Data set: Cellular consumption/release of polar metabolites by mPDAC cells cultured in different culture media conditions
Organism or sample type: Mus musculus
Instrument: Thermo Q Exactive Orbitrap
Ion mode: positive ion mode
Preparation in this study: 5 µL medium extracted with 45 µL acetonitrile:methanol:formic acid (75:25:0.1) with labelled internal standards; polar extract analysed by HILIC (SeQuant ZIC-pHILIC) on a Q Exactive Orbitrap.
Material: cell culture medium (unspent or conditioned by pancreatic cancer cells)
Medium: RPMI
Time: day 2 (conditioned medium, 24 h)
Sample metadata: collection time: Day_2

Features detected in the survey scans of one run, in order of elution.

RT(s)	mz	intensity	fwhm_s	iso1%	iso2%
399	245.195	1.5e5	20	-	-
399	329.142	1.2e5	19	-	-
399	86.420	1.1e5	19	-	-
401	132.081	6.5e5	17	-	-
401	272.080	5.1e5	15	-	-
401	212.106	3.1e5	25	-	-
401	424.096	2.9e5	7	-	-
401	344.194	2.7e5	15	-	-
401	377.050	2.2e5	14	-	-
401	159.610	2.1e5	23	-	-
401	152.074	1.6e5	14	-	-
401	216.059	1.6e5	11	-	-
401	188.445	1.3e5	19	-	-
401	332.186	1.3e5	116	-	-
401	301.950	1.3e5	25	-	-
401	201.087	1.2e5	15	-	-
401	546.307	1.1e5	6	-	-
402	376.140	5.0e5	14	-	-
402	182.061	2.9e5	13	-	-
402	433.242	2.5e5	14	-	-
402	123.103	2.4e5	12	-	-
402	104.053	1.8e5	6	-	-
402	139.018	1.7e5	23	-	-
402	250.889	1.5e5	21	-	-
402	115.949	1.4e5	10	-	-
402	192.272	1.3e5	24	-	-
402	211.764	1.1e5	15	-	-
403	132.125	5.8e5	7	-	-
403	260.163	4.8e5	24	-	-
403	159.089	3.3e5	24	-	-
403	159.554	2.9e5	23	-	-
403	226.181	2.3e5	50	-	-
403	195.088	2.1e5	24	-	-
403	865.310	1.9e5	8	-	-
403	310.311	1.7e5	45	-	-
403	668.396	1.5e5	10	-	-
403	438.380	1.1e5	21	-	-
403	98.781	8.5e4	19	-	-
404	354.337	9.0e4	13	-	-
405	274.275	2.2e5	285	-	-
405	261.145	1.6e5	12	-	-
405	283.123	1.5e5	21	-	-
405	377.144	1.2e5	8	-	-
405	213.124	1.1e5	12	-	-
405	96.145	4.8e4	6	-	-
407	150.050	5.4e5	15	-	-
407	865.327	1.3e5	19	-	-
407	74.024	9.9e4	12	-	-
407	174.088	9.2e4	37	-	-
407	115.123	8.9e4	20	-	-
407	123.886	6.7e4	10	-	-
408	422.128	4.4e5	12	-	-
408	150.039	2.4e5	15	-	-
408	132.121	2.0e5	8	-	-
408	117.186	1.7e5	5	-	-
408	342.202	1.6e5	13	-	-
408	159.613	1.3e5	11	-	-
408	314.116	1.2e5	11	-	-
408	259.191	9.3e4	8	-	-
408	210.088	9.2e4	54	-	-
408	121.900	7.8e4	19	-	-
408	128.082	5.9e4	11	-	-
409	194.023	2.6e5	15	-	-
409	477.167	2.2e5	11	-	-
409	246.134	9.5e4	15	-	-
409	668.460	9.2e4	7	-	-
409	341.052	5.5e4	11	-	-
410	150.069	2.0e5	12	-	-
410	424.052	1.7e5	5	-	-
410	171.942	1.4e5	6	-	-
410	360.179	1.2e5	20	-	-
410	136.105	9.4e4	12	-	-
410	350.414	9.3e4	24	-	-
410	234.015	8.0e4	6	-	-
410	117.066	7.7e4	70	-	-
411	150.042	4.7e5	8	-	-
411	150.075	2.7e5	11	-	-
411	212.085	2.0e5	36	-	-
411	228.036	1.7e5	13	-	-
411	158.081	1.2e5	51	-	-
411	240.171	1.1e5	25	-	-
411	149.024	8.5e4	24	-	-
411	152.945	7.0e4	14	-	-
411	99.431	6.9e4	10	-	-
411	111.505	6.6e4	8	-	-
413	151.056	4.3e5	17	-	-
413	388.190	2.8e5	17	-	-
413	157.071	1.0e5	19	-	-
413	130.061	7.8e4	51	-	-
413	468.390	7.3e4	8	-	-
413	106.000	5.9e4	18	-	-
414	361.147	2.9e5	13	-	-
414	134.032	1.8e5	11	-	-
414	102.055	1.8e5	15	-	-
414	227.079	1.5e5	17	-	-
414	207.104	1.4e5	14	-	-
414	198.088	1.4e5	24	-	-
414	392.288	1.1e5	12	-	-
414	487.394	1.1e5	15	-	-
414	154.072	1.1e5	13	-	-
